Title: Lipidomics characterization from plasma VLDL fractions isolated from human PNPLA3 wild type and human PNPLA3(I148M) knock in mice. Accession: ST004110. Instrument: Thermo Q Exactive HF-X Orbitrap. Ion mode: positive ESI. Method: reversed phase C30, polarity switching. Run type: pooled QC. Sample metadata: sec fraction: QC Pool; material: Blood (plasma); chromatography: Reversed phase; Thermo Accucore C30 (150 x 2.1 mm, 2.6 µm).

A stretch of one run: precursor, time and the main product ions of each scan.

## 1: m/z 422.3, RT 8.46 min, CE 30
mass         I
221.8        10000
221.8        2673
174.6        2321
74.7         2216
183.5        2214
301.5        2206
74.3         2185
68.7         2184
155.0        2137
84.6         2130
63.4         2124
291.4        2124
50.8         2089
71.6         2087
178.1        2058
63.4         2054
50.9         2042
268.7        2030
98.0         1979
63.6         1963
71.5         1920
50.2         1826

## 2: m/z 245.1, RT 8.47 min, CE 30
mass         I
223.9        10000
224.0        9619
77.3         5869
68.2         5762
97.1         5278
190.8        5210
143.9        4983
54.6         4941
60.4         4688
68.1         4653
65.3         4573
111.8        4568
65.5         4539
185.1        4524
162.1        4473
106.0        4431
65.4         4421
188.5        4316
97.8         4309
56.3         4241
74.1         4192
65.3         3965

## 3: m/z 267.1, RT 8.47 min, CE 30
mass         I
224.6        10000
224.6        5684
184.2        5166
74.0         5137
61.3         4949
145.5        4607
68.0         4590
66.6         4573
86.4         4536
65.0         4521
160.2        4414
93.2         4260
139.3        4260
65.7         4106
172.4        4084
91.3         3950
54.8         3923

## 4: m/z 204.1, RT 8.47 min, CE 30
mass         I
62.8         10000
68.0         9336
70.8         7808
65.3         7476
65.3         7368
60.4         7290
62.7         7227
55.3         6865
68.0         6665
114.0        6401
135.4        6313
73.9         6167
57.0         6118
65.1         6055
65.3         6045
200.8        5977
109.1        5923
51.6         5845
124.5        5815
65.2         5732
166.0        5723
62.5         5718

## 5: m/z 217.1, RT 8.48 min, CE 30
mass         I
90.8         10000
163.6        9595
62.9         9321
50.9         9248
123.3        8989
134.5        8809
143.7        8643
86.3         8076
56.0         7993
217.4        7920
83.7         7812
192.9        7812
209.9        7808
50.9         7705
89.2         7378
102.4        7339
84.0         7192

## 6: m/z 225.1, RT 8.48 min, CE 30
mass         I
61.7         10000
224.9        9941
58.6         8730
145.2        8530
62.4         7939
100.5        7559
132.7        7524
123.3        7329
63.3         7261
112.5        7246
73.8         7227
73.6         7114
73.3         7021
58.6         6943
55.5         6880

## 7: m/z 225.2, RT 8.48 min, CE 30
mass         I
82.3         10000
95.0         9961
122.8        9170
91.1         9087
65.3         8960
216.3        8726
224.8        8701
167.3        8462
193.4        8340
215.0        8032
60.8         7534

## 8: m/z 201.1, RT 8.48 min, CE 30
mass         I
70.9         10000
77.2         8672
56.0         8242
181.2        8188
140.8        8164
153.2        8047
142.9        7949
94.9         7451
159.6        7417
70.8         7373
101.5        7300
81.7         7056
85.3         6929
63.5         6597
56.7         6533

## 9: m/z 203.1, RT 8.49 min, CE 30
mass         I
65.2         10000
67.9         9448
161.4        7925
193.7        7720
179.3        7437
60.4         7310
132.5        7124
66.8         7056
63.3         6958
60.6         6929
60.2         6709
90.9         6133
65.4         6108

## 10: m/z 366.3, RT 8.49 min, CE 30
mass         I
223.3        10000
65.5         2974
68.1         2927
240.0        2891
163.4        2798
127.7        2756
225.2        2715
234.0        2686
56.7         2585
68.8         2556
152.5        2549
55.5         2485
109.0        2482
60.4         2451
68.1         2446
55.2         2373
62.8         2283
81.7         2280
81.8         2260

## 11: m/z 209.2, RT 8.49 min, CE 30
mass         I
71.0         10000
77.3         8618
70.9         8398
62.8         8208
114.9        8081
91.3         7910
175.2        7817
60.5         7812
201.1        7627
58.9         7402
88.4         7373
101.0        7344
60.4         7251
78.4         7222
137.7        7139
53.1         6978
77.3         6704

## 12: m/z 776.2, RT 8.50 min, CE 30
mass         I
221.8        10000
301.5        4207
62.8         2455
74.0         2335
65.4         2278
77.2         2218
217.4        2136
65.3         2086
102.1        2063
102.1        1993
173.9        1981
65.4         1914
60.5         1909
57.4         1804
63.9         1798
166.2        1785
55.5         1763
64.8         1763
62.9         1715
188.8        1714

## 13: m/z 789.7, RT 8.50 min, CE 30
mass         I
301.5        10000
279.2        3494
115.2        3396
102.1        3340
382.3        3210
102.9        3110
781.2        3108
138.2        3057
303.9        3030
96.2         2952
287.7        2925
200.9        2815
55.6         2649
154.7        2644
233.9        2585
65.9         2539
68.2         2393

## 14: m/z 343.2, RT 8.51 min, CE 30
mass         I
221.4        10000
80.5         1964
301.5        1957
103.2        1932
98.3         1927
119.8        1854
84.1         1837
79.6         1830
67.8         1774
73.7         1744
70.7         1674
92.6         1624
73.7         1584
67.9         1572
78.1         1549
141.7        1545
81.3         1530
58.1         1498

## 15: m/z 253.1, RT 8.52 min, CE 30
mass         I
220.9        10000
85.8         1281
134.1        1252
145.6        1249
181.3        1196
74.2         1169
53.2         1160
130.0        1107
188.1        1102
74.1         1074
142.9        1074
73.8         1052
54.9         1050
71.1         1030
56.6         1016
65.5         881

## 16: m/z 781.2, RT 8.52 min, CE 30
mass         I
225.3        10000
95.0         6172
121.8        6074
61.9         5967
190.9        5903
717.3        5796
58.6         5771
84.2         5688
62.7         5654
68.0         5405
62.8         5249
659.5        5229
58.6         5054
176.1        4961
92.6         4937
741.6        4878
121.4        4778
58.9         4390

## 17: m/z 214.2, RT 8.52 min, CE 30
mass         I
73.8         10000
62.8         9580
84.5         8730
70.9         8447
128.7        8071
188.7        8037
84.4         7808
54.2         7734
98.2         7690
172.1        7568
61.6         7466
208.6        7363
59.0         7197
57.0         7061
89.0         6963
96.3         6675
62.9         6582
66.3         6172

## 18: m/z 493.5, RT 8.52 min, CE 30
mass         I
221.3        10000
221.3        2915
301.5        2109
167.1        2040
236.9        2023
68.8         2010
99.6         1815
67.7         1808
161.5        1799
77.1         1787
123.8        1744
66.1         1742
77.6         1715
51.9         1670
103.3        1664
66.1         1659
68.8         1659
74.0         1659
103.2        1646
111.0        1628
60.5         1583
81.5         1581

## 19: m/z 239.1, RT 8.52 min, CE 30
mass         I
225.6        10000
62.9         4336
152.0        4219
65.4         4175
68.1         4009
65.4         3875
122.1        3755
77.4         3708
103.1        3701
141.4        3669
68.1         3655
77.7         3606
197.4        3569
62.8         3513
57.7         3506
77.3         3486
127.5        3401
82.9         3376
52.9         3203

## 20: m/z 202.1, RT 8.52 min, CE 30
mass         I
68.0         10000
74.0         9194
80.7         8403
70.9         8345
60.2         7930
62.8         7930
62.9         7793
166.4        7324
183.7        7217
106.9        7178
133.7        7168
65.4         7144
54.7         7090
60.4         7021
95.9         7017
53.2         6924
65.4         6875
116.4        6875
130.7        6699
62.2         6606
77.3         6543
149.8        5879

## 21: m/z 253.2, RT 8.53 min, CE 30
mass         I
220.8        10000
181.2        1732
181.5        1587
62.9         1571
68.1         1411
174.8        1392
138.7        1388
64.5         1373
206.1        1306
97.6         1305
148.6        1212
65.5         1192
184.1        1169

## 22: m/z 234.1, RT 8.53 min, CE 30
mass         I
224.7        10000
71.4         4631
66.4         3508
96.8         3459
69.4         3381
103.0        3340
68.6         3313
109.9        3303
130.9        3264
67.9         3237
127.0        3186
107.3        3086
132.2        3032

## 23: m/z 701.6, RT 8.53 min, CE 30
mass         I
224.8        10000
60.5         5039
224.8        4934
295.1        4905
540.5        4731
62.9         4407
301.5        4397
492.7        4316
92.7         4314
68.1         4312
77.3         4265
356.2        4238
212.1        4229
68.1         4106
151.4        4038
112.1        3994
75.1         3955
60.3         3894
102.3        3877
78.5         3870
60.3         3835
66.9         3389

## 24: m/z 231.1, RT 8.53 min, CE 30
mass         I
223.9        10000
112.9        3857
70.9         3691
85.9         3352
62.8         3306
62.8         3103
62.9         3081
146.5        3074
126.4        3013
132.2        3008
65.4         2998
184.9        2917
84.4         2886
159.9        2886
105.2        2883
58.2         2881
62.9         2822
112.4        2820
65.3         2810
157.9        2803
78.8         2720
191.4        2693

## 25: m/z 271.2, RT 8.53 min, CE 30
mass         I
224.9        10000
119.3        3647
111.6        3274
174.6        3245
114.2        3240
73.8         3157
212.2        3035
62.3         2908
56.6         2842
50.0         2751
62.8         2607

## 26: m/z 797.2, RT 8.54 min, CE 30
mass         I
301.5        10000
729.4        6265
60.9         5352
65.9         4470
408.1        4219
330.9        4092
62.2         4087
65.9         4033
60.9         4021
111.1        3933
377.6        3850
68.5         3735
77.9         3679
230.7        3611
63.3         3586
65.9         3540
55.9         3538
74.4         3501
63.4         3489

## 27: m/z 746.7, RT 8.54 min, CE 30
mass         I
225.4        10000
595.7        5034
169.4        4998
69.5         4966
164.2        4773
77.1         4641
77.3         4585
139.8        4392
272.1        4351
139.1        4333
78.8         4265
65.3         4197
129.0        4194
159.6        4138
160.4        4055
52.7         4043
103.5        4033
271.2        4026
261.9        3901
60.4         3896
109.9        3889
96.2         3872

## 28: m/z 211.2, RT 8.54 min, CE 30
mass         I
68.0         10000
80.6         9844
62.8         9727
77.2         9688
73.9         9321
77.2         9243
183.9        9233
70.9         9097
62.8         8809
144.3        8696
158.0        8228
88.2         8159
89.2         8140
75.7         7974
107.1        7920
65.3         7827
50.9         7744
111.1        7734
138.2        7622
65.4         7393
65.3         7280
60.7         6909

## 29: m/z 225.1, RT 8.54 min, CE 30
mass         I
162.5        10000
120.3        9404
195.0        8950
144.9        8228
57.2         8159
174.1        8105
67.1         7769
113.5        7744
75.4         7739
77.9         7695
56.0         7432
77.5         7217
65.3         7188

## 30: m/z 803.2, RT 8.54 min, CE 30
mass         I
301.5        10000
65.9         3479
158.6        3291
77.8         3196
98.5         3188
191.9        3140
483.2        2976
179.3        2888
589.9        2888
412.5        2878
240.5        2837
180.4        2832
115.2        2830
87.2         2781
164.4        2769
209.3        2737
68.8         2693
158.6        2659
79.5         2656
208.3        2500
225.9        2439
72.7         2384

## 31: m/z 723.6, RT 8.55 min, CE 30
mass         I
222.6        10000
301.5        4290
69.6         3201
126.2        3008
74.2         2917
546.7        2693
151.3        2666
75.9         2571
79.0         2340
80.3         2338

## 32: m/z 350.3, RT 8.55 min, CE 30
mass         I
221.9        10000
222.0        8188
301.5        6914
234.4        4333
62.9         4128
241.9        4033
58.7         4009
111.9        3848
160.4        3765
77.2         3652
68.2         3599
108.7        3447
79.4         3411
120.1        3357
65.5         3313
260.1        3250

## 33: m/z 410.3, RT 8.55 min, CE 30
mass         I
221.6        10000
221.6        6108
74.1         3687
301.5        3215
154.4        2576
60.5         2559
68.0         2537
316.1        2517
68.1         2477
320.9        2465
115.3        2401
57.5         2363
58.1         2344
103.0        2341
194.2        2329
53.8         2325
65.5         2321
65.0         2318
96.3         2288
135.1        2277
74.1         2262
63.3         2173

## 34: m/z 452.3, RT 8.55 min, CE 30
mass         I
221.6        10000
221.6        3972
301.5        2876
317.2        2360
217.8        2310
71.0         2268
65.4         2183
96.4         2064
74.0         2062
124.9        2047
113.0        1936
77.2         1871
65.0         1862
50.4         1847
71.7         1847
61.1         1835
107.7        1833
92.1         1797
66.2         1731
58.8         1725

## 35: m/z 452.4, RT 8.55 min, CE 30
mass         I
221.6        10000
250.7        2654
110.9        2620
65.9         2568
386.4        2544
68.7         2495
63.4         2437
71.5         2407
79.4         2372
66.1         2284
100.7        2278
221.6        2247
129.2        2225
68.7         2212
78.0         2203
89.4         2195
108.3        2180
93.1         2151
85.0         2144
55.1         2101
152.1        2081
340.5        2064

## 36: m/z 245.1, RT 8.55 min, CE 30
mass         I
221.9        10000
177.4        2278
71.2         1938
120.0        1827
93.6         1801
59.0         1792
148.5        1783
58.9         1775
71.1         1750
106.7        1735
68.2         1724
74.6         1710
65.4         1663
118.8        1647
71.5         1632
71.0         1567
53.2         1532
74.1         1504
65.5         1494

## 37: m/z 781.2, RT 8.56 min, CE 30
mass         I
221.8        10000
301.5        4834
221.8        3755
77.2         3699
254.6        2695
240.7        2578
241.9        2568
68.1         2549
77.2         2474
252.5        2460
96.9         2430
639.9        2375
70.9         2352
227.4        2316
74.0         2222
88.4         2194
85.7         2191
178.3        2188
137.1        2161
147.9        2151
65.4         2142
87.5         2140

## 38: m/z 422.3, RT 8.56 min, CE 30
mass         I
221.8        10000
301.5        5371
221.8        4502
63.4         3870
81.7         3389
74.0         3374
63.4         3369
252.0        3345
163.3        3269
66.9         3252
122.5        3186
104.9        3176
347.7        3176
71.5         3093
203.6        3069
76.9         3032
103.1        3005
90.2         2991
244.2        2961
95.4         2959
52.6         2939
84.7         2883

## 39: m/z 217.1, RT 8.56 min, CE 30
mass         I
77.3         10000
73.0         9580
62.9         9546
62.5         8643
88.5         8604
59.0         8115

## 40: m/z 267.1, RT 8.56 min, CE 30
mass         I
223.8        10000
68.0         3870
62.8         3303
86.8         3228
143.4        3105
184.3        3059
180.3        2939
77.2         2903
92.5         2878
56.5         2803
115.6        2776
65.3         2732
188.1        2705
62.5         2510
94.0         2500
96.5         2385

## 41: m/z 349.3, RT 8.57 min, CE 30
mass         I
225.6        10000
68.0         6880
67.9         5879
171.1        5791
77.0         5757
77.1         5288
70.8         4866
62.7         4670
133.2        4644
116.5        4590
87.5         4226
108.7        4011

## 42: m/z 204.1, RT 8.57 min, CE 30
mass         I
65.5         10000
72.2         9888
145.8        9614
67.3         9492
74.8         9282
91.1         9277
68.9         9268
61.3         9199
68.6         8921
81.4         8862
52.8         8774
50.5         8765
79.3         8701
71.7         8647
79.4         8418
69.6         8320
113.1        8276
55.5         8262
103.8        7905
51.8         7231

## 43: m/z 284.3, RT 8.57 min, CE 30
mass         I
224.9        10000
224.9        6060
70.9         5684
186.8        5557
186.8        5444
77.2         5400
254.5        5312
234.6        4885
72.7         4829
66.1         4724
77.2         4644
155.7        4587
90.8         4565
167.6        4473
202.5        4272
62.2         4102

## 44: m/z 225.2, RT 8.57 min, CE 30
mass         I
222.4        10000
65.4         4282
70.9         3586
92.4         3425
78.9         3271
102.2        3228
74.9         3162
148.3        3047
62.8         2996
143.3        2825
50.8         2607

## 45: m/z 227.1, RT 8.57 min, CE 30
mass         I
224.9        10000
224.9        8032
105.6        7412
148.7        7310
100.4        7212
105.4        6724
57.2         6650
58.7         6450
105.1        6406
176.0        6182

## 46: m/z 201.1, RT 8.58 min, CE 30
mass         I
158.2        10000
102.1        9780
68.1         9756
71.0         9502
62.8         9307
155.0        9014
74.3         8955
65.4         8911
164.7        8652
102.2        8516
62.8         8501
62.7         8462
182.1        8438
57.8         8433
80.8         8345
65.3         7915
65.3         7339

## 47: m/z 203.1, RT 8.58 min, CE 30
mass         I
65.3         10000
60.5         9731
105.1        9414
65.2         8955
128.7        8950
139.1        8442
115.3        8359
162.2        8359
194.2        8320
65.3         8306
96.0         8154
68.1         8096
190.7        8057
171.9        7930
124.5        7334

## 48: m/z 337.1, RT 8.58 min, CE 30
mass         I
224.6        10000
77.0         7607
77.1         7119
107.2        6201
70.8         6050
81.7         6040
260.6        5874
71.9         5674
259.5        5630
136.6        5562
100.8        5552
74.7         5400
62.3         5273
59.4         5166
84.9         5098
270.0        5068
65.3         5039
52.2         5005
97.3         4910

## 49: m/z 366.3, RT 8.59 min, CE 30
mass         I
225.4        10000
225.4        7861
339.4        6611
249.0        6230
219.1        5825
59.7         5776
70.9         5498
141.0        5361
130.5        5244
70.2         5166
67.9         5137
81.8         5034
62.2         5000
188.2        4973
62.8         4907
56.6         4673

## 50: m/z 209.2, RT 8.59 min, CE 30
mass         I
70.9         10000
104.8        8433
77.5         8296
75.4         8140
67.9         7852
61.4         7705
71.0         7690
69.1         7515
155.6        7446
153.7        7422
67.9         7329
170.1        7100
109.3        6943
60.8         6865
201.3        6821
141.3        6816
75.0         6777

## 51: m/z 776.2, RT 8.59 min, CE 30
mass         I
222.8        10000
263.8        3479
61.5         3330
77.4         3186
97.1         3181
77.5         3164
80.4         3162
68.1         3083
140.4        3083
239.2        3081
67.4         3071
120.7        3071
60.1         3062
63.0         2983
94.2         2966
123.7        2939
111.2        2883
165.4        2847
150.4        2844
76.6         2761
65.5         2629

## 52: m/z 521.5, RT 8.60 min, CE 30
mass         I
221.7        10000
301.5        3091
74.0         1957
411.7        1898
65.5         1873
84.4         1807
71.0         1794
143.0        1732
193.7        1719
75.7         1702
74.1         1678
88.5         1675
327.0        1630
77.3         1626
98.8         1606
88.8         1593
118.5        1587
63.0         1545
132.9        1533
65.4         1512
129.3        1511
66.5         1459

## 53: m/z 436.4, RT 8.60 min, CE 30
mass         I
221.7        10000
301.5        3665
221.7        3518
134.7        2744
66.0         2605
321.6        2520
168.9        2318
408.2        2318
344.0        2234
71.6         2227
61.0         2200
340.3        2198
164.0        2190
63.4         2091
56.9         1974
125.3        1968
53.3         1965
148.0        1945
66.1         1903
111.8        1885

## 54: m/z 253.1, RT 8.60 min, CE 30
mass         I
221.7        10000
209.2        1777
238.2        1765
240.1        1711
128.2        1621
220.5        1523
57.1         1454
142.9        1436
53.3         1399
88.6         1338
54.2         1246

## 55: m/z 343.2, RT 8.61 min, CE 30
mass         I
222.7        10000
222.7        5522
301.5        4353
63.3         3633
66.0         3584
63.1         3518
274.5        3455
68.7         3430
216.6        3337
180.8        3276
115.8        3274
254.9        3271
146.6        3267
143.6        3132
286.4        3027
71.6         3022
66.0         3010
257.5        2976
60.1         2969
223.2        2937
217.4        2888
89.1         2810

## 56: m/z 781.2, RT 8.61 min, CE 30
mass         I
224.6        10000
91.1         4307
65.5         4077
243.7        4062
77.5         3906
58.1         3831
727.0        3831
286.3        3672
71.0         3643
226.6        3628
118.5        3501
71.0         3445
572.8        3442
227.3        3315
60.4         3281
68.1         3130
65.1         3076
77.9         3037
61.3         2764
81.6         2754
65.5         2739

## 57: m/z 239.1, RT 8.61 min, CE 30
mass         I
225.3        10000
225.3        8062
167.0        7217
61.3         6538
65.4         6519
97.4         6279
62.8         6211
148.1        6050
150.0        6030
140.5        6011
65.3         5850
84.1         5801
89.8         5796
88.4         5688

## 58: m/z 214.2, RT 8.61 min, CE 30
mass         I
68.1         10000
65.5         9980
88.5         9258
175.0        9023
155.2        8779
88.6         8457
88.4         8281
115.4        8198
84.3         8159
145.2        8115
84.3         7886
65.4         7803
76.9         7803
62.9         7700
55.2         7393
51.5         6934
53.9         6904

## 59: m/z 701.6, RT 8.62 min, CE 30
mass         I
225.7        10000
225.6        7285
595.3        7271
163.2        6816
162.7        6743
113.2        6616
62.8         6582
60.4         6479
504.2        6475
62.8         6187
225.1        6123
259.0        6118
189.7        6089
132.3        6084
60.0         6011
301.5        5972
169.7        5576
65.4         5527
86.3         5361
51.4         5278

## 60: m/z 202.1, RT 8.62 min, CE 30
mass         I
71.0         10000
105.6        9409
125.4        8989
68.0         8574
79.2         7583
68.1         7573
79.3         7505
72.3         7397
153.4        7358
125.9        7354
77.2         7202
62.9         7173
59.3         7129
106.0        7031
199.6        7026
67.6         6938
58.3         6758

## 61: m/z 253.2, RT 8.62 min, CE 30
mass         I
220.8        10000
220.8        8340
77.3         2961
68.2         2612
68.1         2333
68.2         2255
71.1         2255
156.0        2209
71.1         2173
79.3         2130
78.9         2053
65.6         2050
82.7         2010
105.1        1980
86.7         1975
111.1        1929
150.0        1912
112.0        1758
62.1         1747
60.6         1649

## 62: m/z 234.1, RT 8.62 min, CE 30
mass         I
224.7        10000
224.7        7725
184.9        6836
91.7         6260
144.3        6123
94.9         5981
167.6        5889
144.0        5757
77.8         5684
97.9         5635
61.0         5508
65.9         5508
202.1        5449
126.3        5371
72.6         5337
226.7        5142
91.7         5083
99.5         4927
128.5        4897
52.7         4800
71.7         4756
59.4         4736

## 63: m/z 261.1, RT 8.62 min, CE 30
mass         I
224.8        10000
114.6        5303
71.0         5186
74.0         4973
90.3         4934
127.0        4844
84.4         4834
77.1         4736
65.4         4580
62.9         4490
65.2         4443
80.6         4377
85.4         4312
56.4         4263
60.5         4233
68.1         4185
128.9        4172
140.8        4131
63.6         4050
90.7         4033
62.7         3855
54.3         3684
